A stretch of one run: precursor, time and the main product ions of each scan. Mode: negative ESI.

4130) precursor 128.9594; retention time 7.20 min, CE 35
m/e = 59.0135,60.0167,61.0176,60.9090
Intensity = 100.0,69.0,63.1,23.1

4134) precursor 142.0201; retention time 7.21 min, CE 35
m/e = 59.0135,60.0168
Intensity = 100.0,20.8

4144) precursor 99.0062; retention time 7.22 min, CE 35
m/e = 59.0135
Intensity = 100.0

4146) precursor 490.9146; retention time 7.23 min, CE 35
m/e = 141.0163,59.0134,323.8093,414.1526,349.9209,246.9808,415.9535,285.2494,164.1234
Intensity = 100.0,75.4,58.3,57.1,56.9,54.6,51.4,49.2,46.1

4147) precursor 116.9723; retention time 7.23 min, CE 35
m/e = 59.0135,73.0290,80.7686,58.6740,72.5731,61.1686,52.1583,113.5452,106.2602,73.3720,108.6465
Intensity = 100.0,12.1,7.4,6.4,6.1,6.1,6.0,5.8,5.4,5.3,5.3

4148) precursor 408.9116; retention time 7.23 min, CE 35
m/e = 59.0134,136.0860,200.7630,266.3057,82.0145,150.0029,119.0324
Intensity = 100.0,67.2,63.8,63.6,61.2,58.6,53.4

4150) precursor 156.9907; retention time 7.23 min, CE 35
m/e = 59.0135
Intensity = 100.0

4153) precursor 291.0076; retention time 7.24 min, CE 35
m/e = 59.0135,127.0009,141.0165
Intensity = 100.0,73.1,35.6

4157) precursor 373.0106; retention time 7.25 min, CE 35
m/e = 127.0008,141.0165,59.0135,209.0039
Intensity = 100.0,71.7,64.5,4.4

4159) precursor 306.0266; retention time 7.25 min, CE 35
m/e = 59.0135,141.0165,142.0198,60.0168
Intensity = 100.0,44.8,25.5,20.5

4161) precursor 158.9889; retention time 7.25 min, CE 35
m/e = 59.0135,61.0176,60.0167,60.8949
Intensity = 100.0,6.8,3.6,2.7

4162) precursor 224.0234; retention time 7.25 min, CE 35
m/e = 59.0135,60.0169,142.0198,141.0165
Intensity = 100.0,33.6,12.6,10.7

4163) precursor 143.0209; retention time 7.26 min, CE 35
m/e = 59.0135,61.0177,60.0168,99.0060,60.9928
Intensity = 100.0,37.7,20.2,6.3,2.7

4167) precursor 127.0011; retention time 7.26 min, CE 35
m/e = 59.0135
Intensity = 100.0

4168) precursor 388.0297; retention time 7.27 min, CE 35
m/e = 141.0165,59.0135,142.0199,60.0169,223.0196,143.0206,127.0009
Intensity = 100.0,74.1,34.5,11.0,3.0,2.5,2.3

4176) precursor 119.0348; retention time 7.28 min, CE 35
m/e = 59.0135
Intensity = 100.0

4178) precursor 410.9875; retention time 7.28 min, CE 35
m/e = 246.9808,141.0164,59.0135,328.9839,164.9777,182.9880,247.9842
Intensity = 100.0,64.2,44.6,12.9,3.9,2.9,2.1

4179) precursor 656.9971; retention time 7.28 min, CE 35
m/e = 246.9809,328.9838,141.0165,410.9868,59.0135,352.9450,270.9421,434.9478,164.9777,492.9896
Intensity = 100.0,69.1,56.0,51.4,21.6,6.4,6.3,4.6,2.9,2.7

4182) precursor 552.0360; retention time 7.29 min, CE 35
m/e = 141.0165,59.0135,142.0198,223.0196,305.0226,246.9808,328.9839,306.0261,224.0230,410.9866,60.0168
Intensity = 100.0,28.0,22.0,13.9,12.1,9.7,8.6,7.6,5.6,2.9,2.3

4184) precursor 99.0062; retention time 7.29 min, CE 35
m/e = 59.0135
Intensity = 100.0

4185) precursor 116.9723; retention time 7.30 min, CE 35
m/e = 59.0135,73.0291,74.9911,57.4650,86.4763
Intensity = 100.0,9.4,6.2,5.5,5.4

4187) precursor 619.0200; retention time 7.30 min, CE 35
m/e = 141.0165,127.0008,291.0070,59.0135,305.0225,223.0196,209.0039,373.0099,387.0252
Intensity = 100.0,63.3,23.9,23.8,16.5,13.9,11.4,8.8,4.1

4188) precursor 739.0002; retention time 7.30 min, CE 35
m/e = 246.9808,410.9867,328.9837,141.0165,59.0135,492.9897,270.9419,352.9448,434.9481,164.9775
Intensity = 100.0,69.1,66.7,47.7,14.7,11.0,4.5,4.3,3.7,2.2

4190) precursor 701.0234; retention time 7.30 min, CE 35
m/e = 141.0165,127.0008,291.0070,305.0226,59.0135,223.0196,373.0099,209.0039,387.0257
Intensity = 100.0,50.6,27.1,24.8,23.2,16.5,15.9,12.4,10.0

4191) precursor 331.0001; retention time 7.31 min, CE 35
m/e = 127.0008,59.0135,141.0164,99.0058,84.9902,181.0087
Intensity = 100.0,69.3,52.0,4.8,4.2,2.1

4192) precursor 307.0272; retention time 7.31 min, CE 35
m/e = 59.0135,141.0165,143.0206,61.0178,142.0199,60.0168,127.0008
Intensity = 100.0,45.0,22.9,21.6,11.1,10.8,4.4

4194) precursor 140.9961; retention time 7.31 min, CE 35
m/e = 59.0136
Intensity = 100.0

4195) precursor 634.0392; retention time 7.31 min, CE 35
m/e = 141.0165,59.0135,142.0198,305.0227,223.0196,306.0259,246.9808,328.9838,224.0230,387.0257,410.9868,388.0289,60.0168
Intensity = 100.0,26.4,21.2,16.1,13.0,10.3,9.0,5.9,4.9,4.7,4.0,3.7,2.3

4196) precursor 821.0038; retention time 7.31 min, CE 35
m/e = 246.9808,328.9838,410.9868,141.0165,492.9896,59.0135,574.9929,352.9446,434.9473,270.9421,164.9777
Intensity = 100.0,71.0,65.3,40.5,21.0,11.1,9.5,4.2,2.7,2.6,2.4

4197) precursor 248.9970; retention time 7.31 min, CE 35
m/e = 59.0135,127.0008,141.0165,84.9902,166.9832,99.0058,148.9729,216.9302
Intensity = 100.0,53.0,13.0,4.0,3.9,3.5,2.2,2.1

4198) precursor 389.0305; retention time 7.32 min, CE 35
m/e = 141.0165,59.0135,143.0207,142.0199,61.0178,127.0009,60.0169,223.0196
Intensity = 100.0,72.2,26.1,18.0,8.8,6.5,6.3,3.0

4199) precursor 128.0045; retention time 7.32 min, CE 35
m/e = 59.0135,60.0168
Intensity = 100.0,21.1

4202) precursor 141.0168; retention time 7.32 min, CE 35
m/e = 59.0135
Intensity = 100.0

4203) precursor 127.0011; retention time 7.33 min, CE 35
m/e = 59.0135
Intensity = 100.0

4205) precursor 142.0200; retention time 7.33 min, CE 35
m/e = 59.0135,60.0168
Intensity = 100.0,20.6

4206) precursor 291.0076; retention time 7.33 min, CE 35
m/e = 59.0135,127.0008,141.0165
Intensity = 100.0,72.9,34.2

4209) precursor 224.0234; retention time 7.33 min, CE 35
m/e = 59.0135,60.0169,142.0198,141.0165
Intensity = 100.0,34.0,11.8,10.3

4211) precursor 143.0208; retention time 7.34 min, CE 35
m/e = 59.0135,61.0178,60.0168,99.0060,60.9928
Intensity = 100.0,41.7,22.1,5.3,2.4

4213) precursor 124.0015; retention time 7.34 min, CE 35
m/e = 59.0135,102.7273,67.0255,71.7881,58.5321,64.3641
Intensity = 100.0,12.8,12.4,12.0,11.8,11.5

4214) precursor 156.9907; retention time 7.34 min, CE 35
m/e = 59.0135
Intensity = 100.0

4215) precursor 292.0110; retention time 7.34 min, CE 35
m/e = 59.0135,127.0008,60.0168,141.0164,128.0042,142.0199
Intensity = 100.0,61.0,26.5,24.2,23.8,19.1

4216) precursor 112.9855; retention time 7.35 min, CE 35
m/e = 90.9484,66.7789,92.6611,83.2019,67.6357
Intensity = 100.0,94.2,93.9,93.6,85.8

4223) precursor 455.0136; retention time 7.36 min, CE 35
m/e = 141.0165,127.0009,59.0135,209.0039,223.0196,291.0070,305.0226
Intensity = 100.0,97.6,50.3,12.5,8.1,6.6,2.1

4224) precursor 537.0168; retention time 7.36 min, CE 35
m/e = 141.0165,127.0008,59.0135,291.0070,209.0039,223.0196,305.0226,373.0099
Intensity = 100.0,75.6,29.7,20.8,15.9,13.8,10.6,2.7

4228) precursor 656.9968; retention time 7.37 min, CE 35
m/e = 246.9808,328.9838,141.0165,410.9867,59.0135,352.9449,270.9421,434.9479,164.9776,492.9904
Intensity = 100.0,66.5,60.8,45.8,24.7,9.5,8.8,6.3,3.2,2.1

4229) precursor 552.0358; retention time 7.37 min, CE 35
m/e = 141.0165,59.0135,142.0198,223.0196,305.0226,306.0260,246.9808,224.0229,328.9838,60.0168
Intensity = 100.0,29.8,23.2,13.5,10.8,8.0,7.5,5.7,5.6,2.9

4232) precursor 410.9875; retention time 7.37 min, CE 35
m/e = 246.9808,141.0165,59.0135,328.9837,164.9776,182.9879
Intensity = 100.0,67.1,42.6,14.9,3.9,3.2

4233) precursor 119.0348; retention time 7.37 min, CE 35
m/e = 59.0135
Intensity = 100.0

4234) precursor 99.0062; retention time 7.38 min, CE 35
m/e = 59.0135
Intensity = 100.0

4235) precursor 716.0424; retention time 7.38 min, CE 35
m/e = 141.0165,305.0226,59.0135,142.0198,223.0195,306.0260,387.0256,388.0291,224.0229,246.9807,328.9839,410.9874
Intensity = 100.0,25.4,21.5,19.1,16.7,13.7,11.1,8.2,5.5,4.1,2.7,2.6

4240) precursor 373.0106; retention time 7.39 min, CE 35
m/e = 127.0008,141.0164,59.0135,209.0039
Intensity = 100.0,72.9,64.3,4.6

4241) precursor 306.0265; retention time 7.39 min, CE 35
m/e = 59.0135,141.0165,142.0198,60.0168
Intensity = 100.0,45.8,25.4,21.5

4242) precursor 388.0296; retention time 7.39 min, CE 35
m/e = 141.0165,59.0135,142.0198,60.0168,223.0197,143.0206
Intensity = 100.0,74.3,36.1,11.1,3.0,2.7

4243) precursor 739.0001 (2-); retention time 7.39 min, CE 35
m/e = 246.9808,328.9838,410.9867,141.0165,492.9897,574.9926,434.9479,352.9450,59.0135,516.9509,598.9534,270.9422
Intensity = 100.0,90.1,78.7,37.5,25.5,12.2,10.6,10.5,6.6,3.9,3.1,2.5

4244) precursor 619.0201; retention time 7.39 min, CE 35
m/e = 141.0164,127.0008,59.0135,291.0069,305.0225,223.0195,209.0038,373.0098,387.0253
Intensity = 100.0,65.1,27.1,25.3,18.8,14.4,13.5,8.9,4.0

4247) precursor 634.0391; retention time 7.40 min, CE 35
m/e = 141.0164,59.0135,142.0197,305.0225,223.0195,306.0259,246.9807,224.0229,328.9836,387.0255,388.0290,410.9865,60.0168
Intensity = 100.0,26.8,21.3,17.8,14.4,11.5,7.6,5.9,5.8,4.4,4.2,3.3,2.6

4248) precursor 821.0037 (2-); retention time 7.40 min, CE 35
m/e = 246.9807,328.9836,410.9865,141.0164,492.9895,574.9924,434.9477,656.9952,352.9447,59.0135,598.9542,516.9503,223.0196
Intensity = 100.0,94.6,72.8,33.7,28.5,26.7,8.4,8.0,7.6,5.6,2.8,2.8,2.3

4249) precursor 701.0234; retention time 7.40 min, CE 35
m/e = 141.0164,127.0008,291.0069,305.0225,59.0135,223.0195,373.0098,209.0039,387.0255
Intensity = 100.0,50.1,26.5,24.7,22.0,16.9,14.2,12.5,9.7

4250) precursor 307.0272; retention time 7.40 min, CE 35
m/e = 59.0135,141.0164,143.0206,61.0177,60.0168,142.0198,127.0009,143.1073
Intensity = 100.0,43.3,24.9,21.1,11.4,9.7,2.4,2.1

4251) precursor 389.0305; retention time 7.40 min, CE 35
m/e = 141.0164,59.0135,143.0206,142.0198,61.0177,60.0168,127.0008,223.0199,99.0060
Intensity = 100.0,72.7,30.3,18.9,9.7,7.1,4.5,3.0,2.4

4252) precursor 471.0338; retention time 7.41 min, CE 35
m/e = 141.0165,59.0135,143.0206,246.9808,142.0198,328.9837,223.0196,61.0178,225.0240,60.0168,127.0008,263.0119
Intensity = 100.0,43.9,19.1,16.5,14.0,9.9,8.8,3.5,3.4,3.4,3.1,2.9

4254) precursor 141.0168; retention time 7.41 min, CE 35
m/e = 59.0135
Intensity = 100.0

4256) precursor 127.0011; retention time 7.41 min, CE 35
m/e = 59.0135
Intensity = 100.0

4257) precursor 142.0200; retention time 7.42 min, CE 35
m/e = 59.0135,60.0168
Intensity = 100.0,21.2

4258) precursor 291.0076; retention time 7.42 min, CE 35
m/e = 59.0135,127.0008,141.0164
Intensity = 100.0,74.1,35.0

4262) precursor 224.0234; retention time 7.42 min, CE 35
m/e = 59.0135,60.0168,142.0198,141.0165
Intensity = 100.0,32.6,12.2,11.1

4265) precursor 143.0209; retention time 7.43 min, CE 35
m/e = 59.0135,61.0177,60.0168,99.0059,60.9927
Intensity = 100.0,41.7,22.7,5.1,2.4

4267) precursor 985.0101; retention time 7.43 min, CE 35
m/e = 246.9808,328.9837,410.9867,141.0164,574.9926,492.9896,656.9958,59.0135,352.9447,305.0226,434.9479,223.0197,270.9420,738.9986
Intensity = 100.0,86.8,53.4,45.6,26.9,22.7,12.1,11.3,7.3,5.2,4.9,4.2,3.5,2.1

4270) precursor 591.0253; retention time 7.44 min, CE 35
m/e = 141.0165,59.0135,223.0195,345.0152,263.0121,305.0227,246.9808,328.9838,387.0256,410.9861,181.0092
Intensity = 100.0,26.8,13.5,12.2,10.6,10.4,8.3,5.6,2.7,2.4,2.2

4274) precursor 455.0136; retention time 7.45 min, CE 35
m/e = 141.0165,127.0009,59.0135,209.0040,223.0196,291.0070,305.0229
Intensity = 100.0,99.9,48.7,12.5,7.5,6.1,2.0

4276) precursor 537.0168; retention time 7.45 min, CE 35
m/e = 141.0165,127.0008,59.0135,291.0069,209.0039,223.0195,305.0226,373.0098
Intensity = 100.0,75.5,28.3,21.2,15.2,12.8,10.0,2.3

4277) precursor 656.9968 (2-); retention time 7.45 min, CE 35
m/e = 246.9808,328.9838,410.9867,141.0165,352.9449,434.9479,492.9897,59.0135,270.9420,516.9510,598.9542,680.9570,762.9614
Intensity = 100.0,75.3,67.9,44.3,17.7,13.9,9.5,9.0,6.2,5.2,4.0,2.8,2.1

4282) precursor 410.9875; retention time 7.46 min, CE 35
m/e = 246.9808,141.0165,59.0135,328.9839,164.9776,182.9884,247.9839
Intensity = 100.0,64.0,42.3,14.1,4.5,3.0,2.0

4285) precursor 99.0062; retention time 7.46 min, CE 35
m/e = 59.0135
Intensity = 100.0

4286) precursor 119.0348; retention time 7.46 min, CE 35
m/e = 59.0135
Intensity = 100.0

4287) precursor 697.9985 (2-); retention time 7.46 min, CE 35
m/e = 141.0164,352.9449,434.9476,59.0135,516.9509,270.9420,598.9540,246.9808,680.9564,328.9839,223.0193,435.9509,762.9598,142.0197
Intensity = 100.0,58.3,51.1,24.5,19.4,17.0,16.5,9.3,7.2,6.3,5.6,5.3,5.2,4.4

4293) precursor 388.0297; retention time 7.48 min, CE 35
m/e = 141.0165,59.0135,142.0198,60.0168,223.0196,143.0206,224.0230
Intensity = 100.0,74.0,36.5,11.6,3.0,2.7,2.4

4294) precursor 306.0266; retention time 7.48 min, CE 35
m/e = 59.0135,141.0165,142.0198,60.0168
Intensity = 100.0,47.0,26.8,21.0

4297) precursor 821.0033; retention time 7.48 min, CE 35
m/e = 246.9808,328.9838,410.9867,141.0165,492.9897,59.0135,574.9927,352.9450,434.9479,270.9421
Intensity = 100.0,72.8,65.7,47.5,19.8,15.5,9.8,6.8,5.0,4.5

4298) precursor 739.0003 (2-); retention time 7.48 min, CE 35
m/e = 246.9808,328.9837,410.9867,141.0165,492.9896,352.9449,434.9478,574.9928,59.0135,516.9509,598.9538,270.9421
Intensity = 100.0,90.7,77.9,39.8,23.5,12.0,11.6,11.6,7.7,4.4,4.0,3.1

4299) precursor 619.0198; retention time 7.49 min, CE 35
m/e = 141.0165,127.0009,59.0135,291.0070,305.0226,223.0196,209.0039,373.0099,387.0259
Intensity = 100.0,63.9,28.3,24.2,18.3,14.0,13.0,9.0,4.5

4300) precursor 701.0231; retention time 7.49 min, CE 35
m/e = 141.0165,127.0008,291.0070,305.0226,59.0135,223.0196,373.0100,209.0039,387.0255,455.0122
Intensity = 100.0,52.8,28.0,25.2,21.5,16.7,15.8,12.6,10.5,2.1

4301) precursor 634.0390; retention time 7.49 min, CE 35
m/e = 141.0165,59.0135,142.0198,305.0226,223.0196,306.0260,246.9808,224.0230,387.0255,328.9839,388.0290,410.9868,60.0169
Intensity = 100.0,26.0,22.3,17.1,14.4,11.6,6.3,5.2,4.7,4.7,4.7,3.0,2.6

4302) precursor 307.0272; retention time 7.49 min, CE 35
m/e = 59.0135,141.0165,143.0206,61.0177,60.0168,142.0198,127.0009
Intensity = 100.0,42.9,24.2,21.0,11.5,10.8,4.2

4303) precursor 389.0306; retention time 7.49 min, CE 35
m/e = 141.0165,59.0135,143.0206,142.0198,61.0177,127.0008,60.0168,223.0196
Intensity = 100.0,79.0,29.6,18.7,10.0,8.4,7.5,2.9

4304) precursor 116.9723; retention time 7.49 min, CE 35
m/e = 59.0135,73.0291,78.1131,101.1056
Intensity = 100.0,12.6,7.8,7.2

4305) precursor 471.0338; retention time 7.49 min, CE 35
m/e = 141.0165,59.0135,143.0206,246.9808,142.0198,328.9838,223.0196,127.0008,61.0177,60.0168,225.0240,263.0122,305.0224,307.0274
Intensity = 100.0,46.9,20.3,14.5,14.4,9.0,8.5,6.5,4.1,3.4,3.3,2.8,2.1,2.0

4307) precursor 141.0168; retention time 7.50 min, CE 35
m/e = 59.0135
Intensity = 100.0

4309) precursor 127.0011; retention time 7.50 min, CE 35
m/e = 59.0135
Intensity = 100.0

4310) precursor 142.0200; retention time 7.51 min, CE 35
m/e = 59.0135,60.0168
Intensity = 100.0,19.8

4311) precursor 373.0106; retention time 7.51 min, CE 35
m/e = 127.0009,141.0165,59.0135,209.0039
Intensity = 100.0,74.2,64.0,4.4

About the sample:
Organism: Vibrio cholerae
MS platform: Thermo Fusion Orbitrap
Material: bacterial cells
Strain: N16961 background
Method: hilic neg
Sample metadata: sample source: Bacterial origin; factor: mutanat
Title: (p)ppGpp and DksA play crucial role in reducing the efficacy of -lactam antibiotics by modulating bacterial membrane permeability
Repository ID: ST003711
